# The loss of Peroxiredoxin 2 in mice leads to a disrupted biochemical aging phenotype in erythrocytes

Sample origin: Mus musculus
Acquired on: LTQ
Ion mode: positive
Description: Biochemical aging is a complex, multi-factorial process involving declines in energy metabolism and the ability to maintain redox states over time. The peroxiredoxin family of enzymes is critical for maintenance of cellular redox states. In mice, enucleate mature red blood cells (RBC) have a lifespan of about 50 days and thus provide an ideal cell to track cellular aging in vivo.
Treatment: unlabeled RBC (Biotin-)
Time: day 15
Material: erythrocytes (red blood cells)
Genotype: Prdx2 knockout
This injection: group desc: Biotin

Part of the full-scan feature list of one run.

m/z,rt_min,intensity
284.2,4.61,4.1e4
810.4,4.61,3.3e4
409.8,4.61,2.5e4
494.9,4.61,1.6e4
805.7,4.61,1.5e4
327.2,4.61,1.4e4
804.6,4.61,1.4e4
371.1,4.61,1.3e4
523.8,4.61,1.3e4
376.2,4.61,1.2e4
464.3,4.61,1.1e4
582.0,4.61,1.1e4
456.2,4.61,1.1e4
595.1,4.61,4.2e4
583.9,4.61,1.8e4
306.2,4.61,1.6e4
591.0,4.61,1.4e4
599.5,4.61,1.3e4
338.2,4.62,3.0e4
340.2,4.62,1.6e4
429.2,4.62,1.5e4
415.3,4.62,1.1e4
337.2,4.63,6.9e4
270.2,4.63,4.1e4
606.1,4.63,4.1e4
609.7,4.63,2.4e4
345.1,4.63,2.3e4
643.9,4.63,2.2e4
374.2,4.63,1.8e4
644.8,4.63,1.6e4
346.0,4.63,1.6e4
398.1,4.63,1.5e4
424.0,4.63,1.5e4
423.1,4.63,1.4e4
328.1,4.63,1.3e4
650.8,4.63,1.3e4
422.1,4.63,1.2e4
601.1,4.63,1.1e4
414.1,4.63,1.1e4
631.8,4.63,1.0e4
313.1,4.63,4.9e4
329.2,4.63,3.3e4
300.2,4.63,2.7e4
604.2,4.63,2.6e4
118.2,4.63,2.2e4
335.2,4.63,2.2e4
312.0,4.63,2.2e4
322.3,4.63,2.0e4
612.9,4.63,1.7e4
614.0,4.63,1.6e4
400.2,4.63,1.1e4
207.1,4.64,4.6e4
261.1,4.64,3.0e4
407.4,4.64,1.9e4
445.4,4.64,1.7e4
347.1,4.64,1.3e4
620.8,4.64,1.1e4
404.0,4.64,1.1e4
194.3,4.65,6.2e4
627.9,4.65,4.0e4
629.1,4.65,3.1e4
623.8,4.65,2.0e4
619.9,4.65,1.6e4
506.1,4.65,1.5e4
630.7,4.65,1.2e4
608.6,4.65,1.1e4
409.3,4.65,2.1e4
416.2,4.65,1.4e4
352.2,4.65,1.3e4
635.0,4.65,1.3e4
639.1,4.66,4.2e4
634.4,4.66,1.8e4
640.7,4.66,1.7e4
528.4,4.66,1.3e4
295.9,4.66,1.3e4
643.0,4.66,1.1e4
650.1,4.67,4.0e4
526.2,4.67,1.6e4
252.1,4.67,1.4e4
646.4,4.67,1.4e4
523.0,4.67,1.4e4
533.3,4.67,3.5e4
484.2,4.67,2.2e4
653.2,4.67,1.6e4
663.5,4.67,1.6e4
659.2,4.67,1.4e4
245.1,4.68,6.0e4
661.1,4.68,5.5e4
672.1,4.68,5.3e4
240.0,4.68,5.1e4
241.1,4.68,5.1e4
177.0,4.68,4.9e4
281.9,4.68,3.5e4
532.5,4.68,2.8e4
534.3,4.68,2.6e4
533.6,4.68,2.3e4
339.2,4.68,2.0e4
310.2,4.68,1.3e4
527.1,4.68,1.1e4
239.2,4.69,5.2e4
